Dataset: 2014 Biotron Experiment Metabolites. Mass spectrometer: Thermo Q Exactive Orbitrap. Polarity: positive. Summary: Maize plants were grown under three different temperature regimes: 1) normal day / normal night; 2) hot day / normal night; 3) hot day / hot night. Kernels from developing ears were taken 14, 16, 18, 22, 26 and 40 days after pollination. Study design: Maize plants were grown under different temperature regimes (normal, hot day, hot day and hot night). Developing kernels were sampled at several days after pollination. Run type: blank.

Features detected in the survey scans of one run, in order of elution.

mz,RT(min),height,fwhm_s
169.0861,0.19,9.8e4,27
155.1431,0.19,8.4e4,21
181.0564,0.19,5.0e4,18
176.0920,0.19,4.6e4,34
167.1432,0.19,4.3e4,32
167.0817,0.19,4.1e4,4
111.0809,0.19,4.6e5,21
158.0030,0.19,2.9e5,31
104.0348,0.19,2.7e5,35
157.0864,0.19,2.6e5,20
155.1069,0.19,2.4e5,37
171.1018,0.19,1.5e5,38
102.0637,0.19,1.2e5,15
123.0808,0.19,1.2e5,30
83.0863,0.19,1.1e5,20
185.1536,0.19,1.1e5,37
169.1226,0.19,1.0e5,37
133.0764,0.19,5.0e4,35
135.0444,0.19,4.5e4,5
131.0817,0.19,4.1e4,5
172.1333,0.19,3.9e4,3
125.0601,0.20,3.5e5,35
118.0504,0.20,2.6e5,26
131.0706,0.20,2.5e5,28
159.0655,0.20,1.3e5,36
135.0670,0.20,9.8e4,39
279.9246,0.20,7.2e4,23
97.1019,0.20,6.7e4,20
187.0967,0.20,5.8e4,28
171.0658,0.20,5.3e4,33
137.0964,0.20,5.2e4,24
128.0791,0.20,5.0e4,20
251.9294,0.20,4.7e4,6
157.1227,0.21,3.7e5,33
141.9780,0.21,2.4e5,34
109.1017,0.21,2.1e5,26
145.0860,0.21,1.3e5,27
132.0659,0.21,9.8e4,32
117.0915,0.21,6.5e4,26
188.1282,0.21,6.0e4,28
